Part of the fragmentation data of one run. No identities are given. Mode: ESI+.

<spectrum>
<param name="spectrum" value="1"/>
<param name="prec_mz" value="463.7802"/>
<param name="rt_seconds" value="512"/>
<peak_mz>141.1294 177.0273 177.1068 189.0975 203.0605 220.0968 245.1085 265.9654 275.1609 295.0695 305.1958 327.9295 335.0972 341.1172 389.7356 403.1411 408.2964 425.8298 452.2959 461.2963 462.2162</peak_mz>
<height>78 100 71 100 60 72 83 95 95 71 67 69 76 76 72 60 65 86 78 74 93</height>
</spectrum>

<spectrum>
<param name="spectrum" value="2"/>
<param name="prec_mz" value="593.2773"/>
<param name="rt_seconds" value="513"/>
<peak_mz>143.0977 146.0458 353.2396 368.1809 369.2319 431.1851 432.1921 434.2500 446.2004 460.2258 461.2355 462.2354 478.2274 489.2582 491.2306 492.2450 505.2221 517.2814 519.2452 533.2559 534.2593 564.2368 565.2686 575.2741 578.2483 579.2512 590.4200 593.2773</peak_mz>
<height>1 2 2 1 2 2 2 2 3 4 4 3 2 2 3 3 8 2 2 22 9 2 2 2 2 2 2 100</height>
</spectrum>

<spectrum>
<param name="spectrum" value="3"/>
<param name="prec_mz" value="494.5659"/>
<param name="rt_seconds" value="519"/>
<peak_mz>132.0851 149.1331 167.0739 183.2076 186.9168 210.1142 220.9329 226.9476 227.0899 236.8611 255.0882 277.1614 288.9247 359.1472 367.2082 389.2440 401.6991 413.2734 420.2455 457.3159 463.7742 464.2501 467.9023 469.8113 471.7719 492.3028 492.5599 494.5665</peak_mz>
<height>7 8 7 8 8 10 12 9 8 8 7 9 11 8 8 8 9 8 8 7 11 8 8 8 8 8 10 100</height>
</spectrum>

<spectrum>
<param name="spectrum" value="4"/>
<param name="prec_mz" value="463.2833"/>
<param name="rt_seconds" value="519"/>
<peak_mz>135.0939 141.0170 165.0887 173.1557 214.2715 233.1887 251.1587 278.1630 309.1544 347.0826 362.2922 365.1351 373.2037 389.2047 401.1688 402.8647 403.2643 425.2214 429.2117 460.3815 461.1719 461.2971 461.3417 463.2791</peak_mz>
<height>22 30 27 28 27 25 28 34 26 25 43 28 31 30 29 24 22 23 30 26 23 45 29 100</height>
</spectrum>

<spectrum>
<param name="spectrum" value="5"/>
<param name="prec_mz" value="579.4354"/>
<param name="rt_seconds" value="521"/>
<peak_mz>133.0984 166.0622 232.1418 237.1171 263.1136 283.1214 298.1545 301.2102 302.2143 303.2223 305.1750 327.1552 336.1875 340.2173 381.3379 391.1909 431.1858 442.1694 445.3306 477.2633 538.4424 553.4720 560.4000 576.4283 577.3222 577.3738 577.4122 579.4343</peak_mz>
<height>8 8 8 7 8 8 8 100 16 7 8 7 8 7 7 7 7 8 8 10 7 7 7 10 9 10 18 55</height>
</spectrum>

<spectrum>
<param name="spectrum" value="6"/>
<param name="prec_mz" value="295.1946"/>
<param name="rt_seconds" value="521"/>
<peak_mz>111.0813 117.0883 121.1079 123.1169 129.0901 137.1313 141.1634 157.1620 158.9643 159.1408 160.1341 173.1476 181.1690 226.9494 239.2365 240.1454 255.8968 257.0985 257.2485 257.3251 258.2582 275.2543 292.2592 293.1139 293.1754 293.2073 293.2516 295.1957</peak_mz>
<height>5 3 4 4 3 3 4 3 3 3 15 3 4 4 36 5 3 3 100 4 6 8 5 4 4 4 8 9</height>
</spectrum>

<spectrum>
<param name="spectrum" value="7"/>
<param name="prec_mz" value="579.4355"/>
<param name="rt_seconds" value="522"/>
<peak_mz>124.0107 161.0538 200.0381 247.1297 249.1581 286.0939 297.1426 301.2120 302.2177 313.2041 319.1886 327.3040 353.0800 379.1117 391.1923 393.2104 420.3540 459.2490 459.2788 477.2676 478.2641 532.3197 540.3547 552.9592 576.3506 577.3527 577.3914 579.4370</peak_mz>
<height>6 5 5 4 4 5 4 100 15 5 4 4 5 4 4 5 5 4 6 6 6 4 4 6 7 6 5 75</height>
</spectrum>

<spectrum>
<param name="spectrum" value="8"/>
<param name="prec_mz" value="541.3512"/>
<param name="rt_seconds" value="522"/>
<peak_mz>155.1060 163.0757 184.8935 243.1005 275.1257 286.1219 299.0601 299.1253 301.2082 309.2086 310.2104 318.0979 327.1925 327.2536 328.2012 343.2539 359.1266 370.2083 371.2096 391.1873 392.1889 437.2090 465.2626 520.3477 524.3391 539.2840 539.3468 541.3495</peak_mz>
<height>10 12 10 43 12 22 10 12 11 11 13 12 10 12 14 10 10 18 11 10 11 10 13 10 12 11 16 100</height>
</spectrum>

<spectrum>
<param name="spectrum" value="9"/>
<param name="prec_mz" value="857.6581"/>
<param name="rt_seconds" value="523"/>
<peak_mz>163.9231 191.1097 217.1520 240.0322 259.0946 301.2130 302.2119 309.1106 309.2156 325.0897 349.1567 355.9091 359.1229 367.1976 424.1001 455.2867 463.3655 483.3261 533.3312 563.4248 579.4241 583.8944 585.3669 721.5454 725.9091 749.5696 853.5380 857.6620</peak_mz>
<height>6 8 7 7 7 100 27 8 8 7 7 8 6 9 8 10 9 6 8 7 7 7 6 6 8 7 9 46</height>
</spectrum>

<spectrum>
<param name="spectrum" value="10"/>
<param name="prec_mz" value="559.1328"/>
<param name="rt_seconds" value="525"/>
<peak_mz>195.1973 208.9422 247.2072 300.0513 301.2114 302.2126 307.1672 318.1822 356.9075 368.2613 372.0905 372.1174 427.1907 474.0801 488.1497 492.1462 497.9738 515.3145 517.3292 518.3188 522.3457 530.3775 543.4003 555.8724 557.2528 557.3301 557.4877 559.1307</peak_mz>
<height>7 10 9 7 100 15 7 8 7 9 7 9 8 8 7 7 8 7 8 8 7 7 7 9 7 15 8 32</height>
</spectrum>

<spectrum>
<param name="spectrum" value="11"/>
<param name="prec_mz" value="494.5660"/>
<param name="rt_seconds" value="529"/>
<peak_mz>203.1033 232.7883 295.2681 317.2740 319.2730 331.2719 331.7722 332.2803 332.7880 333.2856 341.2903 344.9622 348.2785 349.2821 349.8030 350.2201 362.9223 371.2656 377.2295 394.2557 414.2462 443.4094 452.2836 453.7917 491.3327 492.2963 492.5457 494.5670</peak_mz>
<height>9 9 9 9 9 9 8 9 8 8 19 9 10 10 9 9 10 8 9 8 12 10 8 8 8 8 13 100</height>
</spectrum>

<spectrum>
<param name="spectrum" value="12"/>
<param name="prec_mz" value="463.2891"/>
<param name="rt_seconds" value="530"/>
<peak_mz>127.1416 178.1281 192.9377 194.9194 280.1923 285.1848 299.0592 317.0081 327.9334 336.3593 373.2124 392.8501 400.2216 424.1644 440.7104 443.1789 447.2650 447.3086 452.3006 460.8099 461.1347 461.3057 461.3484 463.2856</peak_mz>
<height>40 39 28 30 30 33 30 33 34 37 34 39 31 30 42 30 35 27 41 45 29 28 31 100</height>
</spectrum>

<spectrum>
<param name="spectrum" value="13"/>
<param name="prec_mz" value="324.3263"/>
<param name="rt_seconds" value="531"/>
<peak_mz>121.0998 137.0956 151.1135 156.1382 160.1326 161.1315 167.1411 170.1600 185.1798 233.0645 247.2413 257.0952 265.2509 284.2951 285.2619 285.2955 291.2665 322.2392 322.3455 324.3265</peak_mz>
<height>7 7 6 8 6 7 7 6 7 6 12 6 12 8 7 11 7 7 6 100</height>
</spectrum>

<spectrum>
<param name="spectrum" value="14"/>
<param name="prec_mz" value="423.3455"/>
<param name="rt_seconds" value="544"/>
<peak_mz>109.0971 153.1258 187.1479 195.1242 197.0919 218.1987 221.1189 226.0916 229.0251 257.1805 288.9236 289.9186 312.0511 337.1065 349.2583 367.0958 371.0931 384.0697 384.1750 386.0967 387.3139 392.1939 403.0519 403.2477 420.2801 421.2220 421.3383 423.3412</peak_mz>
<height>6 7 6 7 6 7 7 7 6 8 13 7 7 7 7 6 7 6 7 7 6 8 6 6 7 10 7 100</height>
</spectrum>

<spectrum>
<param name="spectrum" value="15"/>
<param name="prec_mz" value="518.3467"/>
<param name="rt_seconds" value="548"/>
<peak_mz>107.9716 128.9838 158.9610 184.8818 185.1228 191.1749 192.0786 221.0678 226.9539 227.9590 276.0899 294.9360 320.8855 327.2125 369.4265 447.2896 458.9825 499.3596 515.1917 516.2719 516.3629 518.3466</peak_mz>
<height>59 49 51 47 50 45 40 32 65 64 52 43 51 45 41 56 47 49 74 43 50 100</height>
</spectrum>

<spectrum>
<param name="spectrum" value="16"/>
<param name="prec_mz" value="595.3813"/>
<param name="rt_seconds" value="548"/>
<peak_mz>187.1130 200.9643 209.0455 235.1656 251.9734 252.8809 271.1543 288.9206 357.0085 362.9179 403.6645 447.9043 479.3502 481.3416 483.9016 489.3413 525.2981 554.3007 576.4374 593.3532 595.3787</peak_mz>
<height>12 8 11 8 7 10 9 8 8 11 8 9 8 6 9 10 7 7 8 11 100</height>
</spectrum>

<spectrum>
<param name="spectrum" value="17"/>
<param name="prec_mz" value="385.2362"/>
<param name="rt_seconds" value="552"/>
<peak_mz>128.9634 138.0152 139.0412 159.1178 184.8818 184.9102 187.0599 206.1235 315.2238 316.2339 318.6966 320.8605 330.3376 333.2342 337.1622 338.2339 352.3046 367.1921 367.3360 369.3615 370.6516 371.2352 382.4399 383.1656 383.2054 383.2961 383.4379 385.2322</peak_mz>
<height>8 7 10 10 6 8 7 8 12 8 7 7 9 7 7 6 7 7 5 7 8 15 6 9 8 5 9 100</height>
</spectrum>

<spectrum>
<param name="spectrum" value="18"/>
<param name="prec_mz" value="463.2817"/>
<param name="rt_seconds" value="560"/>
<peak_mz>128.8912 138.0480 169.0532 178.8805 186.0882 226.9494 240.9201 242.2812 267.2067 277.9909 285.0871 289.1204 327.9331 377.1944 389.3114 392.1598 393.2032 394.2144 428.2399 433.2587 447.3446 461.3452</peak_mz>
<height>73 63 94 57 63 79 62 67 68 60 56 62 68 60 56 57 92 71 60 100 73 75</height>
</spectrum>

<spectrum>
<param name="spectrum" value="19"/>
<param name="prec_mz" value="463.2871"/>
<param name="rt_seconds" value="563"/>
<peak_mz>93.0719 121.0580 156.0759 183.9980 186.0907 214.2426 241.9745 242.2873 247.2067 264.9211 271.3247 284.9794 296.1163 311.2263 358.8233 388.3575 393.2021 397.2205 397.2602 425.2817 428.2849 446.3934 447.3442 460.2838 460.4766 460.7878 461.3348</peak_mz>
<height>82 61 79 64 72 61 82 59 89 72 69 69 57 74 74 69 100 66 66 52 72 74 72 75 54 62 66</height>
</spectrum>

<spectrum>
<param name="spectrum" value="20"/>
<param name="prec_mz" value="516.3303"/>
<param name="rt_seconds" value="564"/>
<peak_mz>140.0474 141.1306 158.9760 159.1040 168.0634 219.0479 226.9559 248.0533 265.1154 274.0660 275.0715 304.0874 355.2393 362.9216 382.3096 389.6920 432.6991 449.1518 453.3246 477.3652 479.6989 481.3392 485.2903 495.4134 498.3176 500.3089 513.3517 516.3315</peak_mz>
<height>8 8 12 10 8 20 15 10 11 34 8 10 9 8 9 8 9 8 8 8 10 9 8 8 14 8 14 100</height>
</spectrum>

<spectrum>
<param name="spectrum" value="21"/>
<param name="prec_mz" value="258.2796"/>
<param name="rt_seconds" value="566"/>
<peak_mz>116.1060 121.0361 185.1037 189.1616 208.8871 256.2593 258.2776</peak_mz>
<height>29 23 25 17 25 71 100</height>
</spectrum>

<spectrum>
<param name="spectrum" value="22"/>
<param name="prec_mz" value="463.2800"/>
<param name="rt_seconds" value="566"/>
<peak_mz>164.9865 177.1277 183.9951 191.0674 200.9472 242.2845 265.1185 273.9503 275.1969 357.2715 417.2482 418.0616 450.3588 452.2953 459.0546 460.7960 461.1721 461.2806 461.3465 463.2795</peak_mz>
<height>45 42 63 38 40 48 42 42 52 58 43 43 52 55 52 38 52 32 33 100</height>
</spectrum>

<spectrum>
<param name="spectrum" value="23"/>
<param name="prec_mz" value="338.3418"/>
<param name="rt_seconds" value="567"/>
<peak_mz>107.0841 135.0039 141.0692 163.0978 184.8954 199.0167 210.0481 239.1624 239.2855 240.2375 267.8544 269.9955 277.1783 292.2658 296.3391 325.1636 329.1992 338.3406</peak_mz>
<height>6 6 7 6 7 7 7 9 7 7 6 6 6 6 6 6 6 100</height>
</spectrum>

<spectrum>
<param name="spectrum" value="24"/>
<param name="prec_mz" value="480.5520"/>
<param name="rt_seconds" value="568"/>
<peak_mz>168.0686 170.0716 208.0682 228.2764 306.8285 353.1942 359.2004 377.2250 435.2989 439.3653 442.2946 445.2168 445.2630 446.7888 460.2924 460.8305 465.5293 468.8589 478.5489 478.7728 480.5475</peak_mz>
<height>9 8 8 11 10 11 10 9 8 8 10 8 7 13 8 11 9 13 8 9 100</height>
</spectrum>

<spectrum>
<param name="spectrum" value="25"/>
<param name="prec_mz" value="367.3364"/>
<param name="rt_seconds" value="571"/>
<peak_mz>97.1025 109.1006 115.0532 127.1548 133.1037 145.0976 148.9800 156.1031 157.0991 159.1124 162.1382 167.1923 173.1332 175.1466 193.1833 203.1782 219.2115 227.1872 247.2378 251.1587 255.2122 257.2320 258.8625 261.2633 286.2640 301.3032 329.0327 367.3350</peak_mz>
<height>7 9 8 8 8 14 10 9 8 7 7 9 15 10 8 7 8 9 8 7 11 8 8 9 8 8 8 100</height>
</spectrum>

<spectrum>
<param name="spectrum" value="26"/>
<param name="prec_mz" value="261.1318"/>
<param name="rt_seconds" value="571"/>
<peak_mz>141.0453 147.0792 229.0345 259.0738 259.1056 259.1441 259.2149 259.2373 259.2834 261.1299</peak_mz>
<height>6 8 8 12 9 7 8 6 12 100</height>
</spectrum>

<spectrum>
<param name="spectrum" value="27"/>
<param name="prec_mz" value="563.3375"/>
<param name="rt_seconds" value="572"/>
<peak_mz>158.9662 220.9329 226.9510 230.9361 251.0956 273.0977 289.0860 291.8811 312.3189 313.2763 320.8637 345.2164 362.9293 363.9268 395.1918 399.2139 430.9039 439.2355 444.7377 493.3465 547.3385 560.3894 561.2614 561.3135 561.3989 561.4547 561.4971 563.3366</peak_mz>
<height>8 6 21 7 8 9 8 7 8 7 15 7 7 7 7 7 17 9 7 7 8 10 7 14 11 8 7 100</height>
</spectrum>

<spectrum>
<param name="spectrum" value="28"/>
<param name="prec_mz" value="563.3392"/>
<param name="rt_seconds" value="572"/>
<peak_mz>151.0765 161.1337 175.1466 188.0641 226.9496 283.2112 294.9378 313.1707 336.1759 362.9281 405.9826 413.2411 424.8850 430.9110 443.3383 485.7548 487.7219 494.8418 519.2784 520.2903 521.2567 529.8120 560.3246 560.3898 561.2381 561.3243 561.3856 563.3358</peak_mz>
<height>3 3 3 3 15 4 3 3 3 3 3 4 5 6 4 5 3 3 3 3 3 4 3 5 4 3 10 100</height>
</spectrum>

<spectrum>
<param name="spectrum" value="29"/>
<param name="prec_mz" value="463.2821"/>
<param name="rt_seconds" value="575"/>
<peak_mz>129.9848 141.0574 156.0934 156.9899 197.9736 210.1261 216.9195 226.9464 230.2262 244.1311 258.0406 260.9614 270.3143 287.1474 296.3289 316.2606 365.2004 368.6544 393.2101 404.8332 414.1404 423.3077 423.9795 424.3197 447.4035 449.3041 461.2886 461.3425</peak_mz>
<height>61 49 52 51 46 52 51 52 57 44 55 44 52 50 56 46 56 46 68 43 51 52 56 44 50 67 31 100</height>
</spectrum>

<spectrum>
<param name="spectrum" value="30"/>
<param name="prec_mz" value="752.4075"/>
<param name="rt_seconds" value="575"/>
<peak_mz>158.9686 179.1068 226.9489 264.9277 265.9556 293.1887 299.0830 314.8570 336.0742 382.1816 409.3508 414.7887 440.2755 467.2704 475.7928 491.3247 553.8887 556.8483 626.1082 651.8148 695.3536 709.3774 710.3831 710.4813 711.3771 712.3843 713.3734 734.4464</peak_mz>
<height>14 8 8 8 7 10 9 10 10 8 9 8 9 10 10 8 9 8 10 8 12 100 46 8 69 14 17 9</height>
</spectrum>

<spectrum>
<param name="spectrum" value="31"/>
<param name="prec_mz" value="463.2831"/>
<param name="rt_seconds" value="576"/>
<peak_mz>158.9661 169.0351 209.9732 270.2442 276.1668 291.2325 303.2692 347.1833 373.7236 379.1761 380.1417 393.2838 401.2173 414.8050 419.3492 426.4461 459.6610 461.2071 461.3052</peak_mz>
<height>71 58 77 100 75 82 78 66 66 61 54 54 58 58 60 72 55 49 95</height>
</spectrum>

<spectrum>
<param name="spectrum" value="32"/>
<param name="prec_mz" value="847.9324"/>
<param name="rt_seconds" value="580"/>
<peak_mz>115.0724 118.0288 134.9990 158.9632 226.9471 227.9483 260.8997 292.7180 348.3256 352.2330 362.9173 372.1507 409.2693 416.1873 430.8995 439.7693 505.2288 517.1169 522.5955 523.5987 524.6039 541.3868 578.8137 579.1872 684.8116 709.3979 843.4973 845.5099</peak_mz>
<height>7 7 7 8 19 9 7 8 8 7 7 9 7 7 7 8 7 8 100 82 19 7 7 7 7 8 10 11</height>
</spectrum>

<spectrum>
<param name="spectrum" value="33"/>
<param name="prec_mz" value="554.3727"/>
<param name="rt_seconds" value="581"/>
<peak_mz>129.9870 134.0896 155.0705 169.0995 200.9557 254.1451 262.1746 276.1585 281.9066 283.2549 308.1719 348.2220 352.4314 377.2132 382.9519 416.8749 417.7525 430.9165 520.3223 529.4966 543.8864 544.8893 545.3912 551.3544 551.8257 551.8853 552.3549 554.3707</peak_mz>
<height>5 5 5 6 6 6 6 6 5 6 5 6 6 5 5 5 6 5 5 5 6 7 6 41 12 9 25 100</height>
</spectrum>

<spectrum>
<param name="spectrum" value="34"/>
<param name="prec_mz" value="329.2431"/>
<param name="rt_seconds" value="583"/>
<peak_mz>74.0440 121.1018 174.1551 186.2129 220.9389 229.0829 231.2902 232.8608 236.8778 249.1412 256.2701 257.2609 263.8919 268.2768 269.2698 283.1712 285.2699 286.2822 286.3095 289.1674 291.1541 293.2396 296.1505 304.2887 323.6651 326.3385 327.3436 329.2406</peak_mz>
<height>9 10 9 9 8 11 8 11 10 7 7 9 7 7 13 8 16 32 10 10 7 8 11 11 8 22 14 100</height>
</spectrum>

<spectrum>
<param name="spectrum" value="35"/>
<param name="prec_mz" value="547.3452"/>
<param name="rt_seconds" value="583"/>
<peak_mz>165.0224 190.1141 216.1081 221.1194 239.1124 278.1068 306.9365 314.1755 329.2460 349.0099 353.2465 381.1431 391.3282 450.3463 451.2337 458.3557 460.0745 468.3596 481.2704 503.2452 515.3767 544.2858 544.4297 545.2288 545.3023 545.3712 545.4351 547.3415</peak_mz>
<height>9 6 8 8 7 7 7 6 6 8 8 9 8 8 7 7 7 6 11 7 6 10 12 8 6 17 8 100</height>
</spectrum>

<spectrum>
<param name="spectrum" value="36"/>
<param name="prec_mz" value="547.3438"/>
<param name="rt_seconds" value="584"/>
<peak_mz>162.9099 190.0923 199.0926 204.8313 207.1765 210.1232 226.9524 231.1331 247.2069 261.1061 262.8876 286.1332 384.2739 437.3447 440.3618 441.3829 464.0065 465.0660 468.3606 477.3614 481.2609 507.8684 529.3920 532.5564 544.2864 544.4473 545.3718 547.3442</peak_mz>
<height>6 7 7 8 9 7 8 8 7 9 8 6 6 6 6 7 8 6 7 7 23 8 8 7 6 7 7 100</height>
</spectrum>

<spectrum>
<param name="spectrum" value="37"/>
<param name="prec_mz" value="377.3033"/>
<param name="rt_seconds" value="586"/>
<peak_mz>142.0589 226.9474 238.9161 312.8927 333.2820 334.2740 338.8306 375.2530 377.3029</peak_mz>
<height>9 7 9 7 5 9 8 9 100</height>
</spectrum>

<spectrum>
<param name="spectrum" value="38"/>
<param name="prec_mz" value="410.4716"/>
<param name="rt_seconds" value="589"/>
<peak_mz>184.8869 212.1557 212.2369 214.2568 231.0810 275.1173 323.1348 324.8006 343.1705 349.1879 351.9342 367.3668 371.1629 407.1862 407.2826 410.4718</peak_mz>
<height>6 7 6 5 6 7 6 5 5 6 7 6 5 5 6 100</height>
</spectrum>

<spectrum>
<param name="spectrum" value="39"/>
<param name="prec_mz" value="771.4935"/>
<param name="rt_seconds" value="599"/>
<peak_mz>115.0746 158.9623 161.1135 226.9511 228.9773 282.1906 287.1874 293.2189 362.9234 366.7380 380.2613 388.8514 396.2846 424.2740 430.9186 451.9524 504.2901 509.3262 519.8364 549.3909 564.8269 606.8994 649.9299 666.4270 666.4938 742.4333 769.9890 771.4881</peak_mz>
<height>11 14 9 52 11 12 11 11 16 13 12 12 12 10 10 14 9 11 12 10 10 12 9 11 10 10 10 100</height>
</spectrum>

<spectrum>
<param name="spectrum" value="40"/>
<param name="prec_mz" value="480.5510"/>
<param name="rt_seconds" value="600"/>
<peak_mz>107.9760 110.1041 194.1284 195.1308 226.9432 229.2764 242.2896 249.0414 256.3013 259.1217 265.9627 270.3167 289.1785 291.2671 294.1853 305.1304 359.7636 399.2631 408.1968 445.3104 452.2460 464.4276 477.1580 477.2841 477.4319 480.5529</peak_mz>
<height>3 4 4 4 4 4 6 4 4 4 3 3 3 3 4 4 3 3 4 3 3 5 3 3 4 100</height>
</spectrum>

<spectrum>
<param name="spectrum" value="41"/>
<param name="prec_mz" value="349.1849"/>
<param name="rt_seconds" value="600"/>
<peak_mz>150.0294 218.1705 279.1840 324.9994 345.8503 347.0839 347.1618 347.2582 347.2978 349.1835</peak_mz>
<height>10 10 8 9 11 9 8 9 18 100</height>
</spectrum>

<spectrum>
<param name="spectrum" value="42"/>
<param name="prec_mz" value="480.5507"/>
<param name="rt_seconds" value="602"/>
<peak_mz>157.0824 184.2117 209.0431 217.1163 219.0650 239.1259 242.2813 250.0663 256.3017 271.3156 273.1940 275.0822 296.9053 309.3129 397.3167 412.2276 413.2682 414.2683 441.2921 442.3025 449.2796 477.2970 477.3559 478.2917 478.3759 480.5508</peak_mz>
<height>4 6 7 4 4 5 5 6 7 5 6 4 5 5 5 7 18 6 5 6 6 5 4 7 4 100</height>
</spectrum>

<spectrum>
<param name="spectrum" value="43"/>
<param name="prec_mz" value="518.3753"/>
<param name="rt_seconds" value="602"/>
<peak_mz>151.0770 184.8904 226.9545 270.3170 303.1033 305.1296 306.1352 310.9182 313.1964 325.1751 361.1938 362.1896 413.2600 417.2555 419.3050 451.3783 452.3742 459.3033 471.8081 473.3164 474.3214 475.3213 485.3034 485.7959 492.7869 515.2922 516.3615 518.3690</peak_mz>
<height>12 12 20 23 11 39 13 12 12 9 96 13 19 30 10 48 10 11 11 100 48 10 14 10 10 10 15 34</height>
</spectrum>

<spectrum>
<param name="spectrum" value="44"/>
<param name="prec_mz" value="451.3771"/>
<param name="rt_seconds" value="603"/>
<peak_mz>114.0333 167.1027 175.9487 176.9878 197.9711 239.1504 243.0877 268.9471 283.2757 301.1521 315.1541 317.0401 381.2333 381.3343 413.2656 414.2787 414.4245 448.1621 449.2920 449.3215 449.7688 451.3772</peak_mz>
<height>7 10 7 10 9 6 7 9 6 8 7 8 10 7 24 6 10 7 8 6 9 100</height>
</spectrum>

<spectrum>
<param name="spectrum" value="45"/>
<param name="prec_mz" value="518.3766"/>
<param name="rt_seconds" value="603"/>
<peak_mz>131.0787 141.0930 184.8957 221.1377 240.0901 249.0679 305.1313 307.1331 320.1378 337.8429 361.1938 409.6977 417.2535 418.2531 419.2682 436.2179 451.3738 452.3697 473.3188 473.3871 474.3265 475.3334 485.7894 503.3040 515.3055 515.3708 516.4447 518.3832</peak_mz>
<height>14 13 12 10 14 12 41 12 12 11 62 16 20 10 11 15 64 24 100 10 48 10 12 16 11 11 11 17</height>
</spectrum>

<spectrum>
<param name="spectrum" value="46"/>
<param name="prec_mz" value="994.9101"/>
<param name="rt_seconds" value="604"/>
<peak_mz>226.9510 228.9479 242.9232 250.9482 362.9215 385.1565 399.1514 408.9246 442.8983 454.8481 457.8711 495.2936 518.3781 522.4095 522.5975 522.7689 523.6011 524.6028 557.8215 666.8143 763.4992 792.7727 793.8546 860.9595 864.5723 932.4087 971.6347 994.9016</peak_mz>
<height>12 7 8 7 9 7 7 7 9 7 7 7 12 7 100 7 38 12 8 7 7 8 7 7 7 8 7 12</height>
</spectrum>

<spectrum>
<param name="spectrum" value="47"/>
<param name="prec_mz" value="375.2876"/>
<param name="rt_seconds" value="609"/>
<peak_mz>121.0977 161.1291 183.0250 194.0367 239.9266 241.9037 245.0683 249.1039 284.2982 287.9070 304.9722 306.8934 308.8913 309.2042 356.6744 373.1149 373.2188 373.2617 375.2888</peak_mz>
<height>5 7 6 6 4 5 5 6 5 5 5 4 9 5 5 4 10 6 100</height>
</spectrum>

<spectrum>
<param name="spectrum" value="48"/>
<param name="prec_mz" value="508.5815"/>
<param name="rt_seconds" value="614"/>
<peak_mz>155.0668 216.1106 237.1438 238.9217 252.8740 261.1278 284.2971 306.8947 327.1829 353.0064 359.3392 385.6941 386.9694 391.8630 394.9065 428.3169 437.2389 438.2345 443.2693 470.3625 490.2387 504.3431 505.3910 505.8326 506.3291 506.5530 506.9791 508.5809</peak_mz>
<height>5 3 3 4 3 3 3 5 3 3 3 3 3 3 4 3 4 4 3 3 3 4 3 3 5 8 4 100</height>
</spectrum>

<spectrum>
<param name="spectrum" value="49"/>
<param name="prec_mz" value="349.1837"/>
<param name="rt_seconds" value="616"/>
<peak_mz>109.1034 197.0639 213.0551 227.1948 265.9645 279.0728 281.9127 306.3049 318.1666 347.1219 347.1817 347.2277 347.2600 349.1815</peak_mz>
<height>3 4 4 4 3 4 6 5 5 4 5 5 4 100</height>
</spectrum>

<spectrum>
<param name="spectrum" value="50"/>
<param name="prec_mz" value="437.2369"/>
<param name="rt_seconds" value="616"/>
<peak_mz>159.1161 165.0169 184.8853 207.0040 233.2430 252.8750 311.2395 320.8716 349.0425 351.1018 352.3597 371.1489 372.8148 377.7654 379.3298 381.3209 393.1996 394.9894 395.3613 434.2520 434.3609 435.2645 435.3146 435.3542 437.2329</peak_mz>
<height>7 7 5 7 6 8 6 7 5 5 6 6 6 5 6 9 6 5 6 6 6 5 6 6 100</height>
</spectrum>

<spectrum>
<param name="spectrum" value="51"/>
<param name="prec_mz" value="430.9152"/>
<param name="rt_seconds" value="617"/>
<peak_mz>131.0877 155.1153 157.0996 158.9662 173.1304 175.1459 175.9195 176.1122 177.1306 197.1305 226.9508 227.9595 228.9664 229.1907 243.2141 353.3179 367.3394 383.3654 385.3474 393.3529 394.3637 411.3619 412.3663 415.2480 427.7180 428.2950 429.3185 429.3767</peak_mz>
<height>7 5 8 11 12 7 7 6 9 8 100 14 6 7 6 7 8 9 8 16 10 36 21 8 6 9 12 25</height>
</spectrum>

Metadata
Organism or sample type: Cyanobacteria
Instrument: maXis
Preparation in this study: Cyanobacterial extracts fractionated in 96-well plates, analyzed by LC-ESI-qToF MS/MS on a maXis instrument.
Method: LC-ESI-qToF MS/MS, maXis
Study: Cyanobacteria
MassIVE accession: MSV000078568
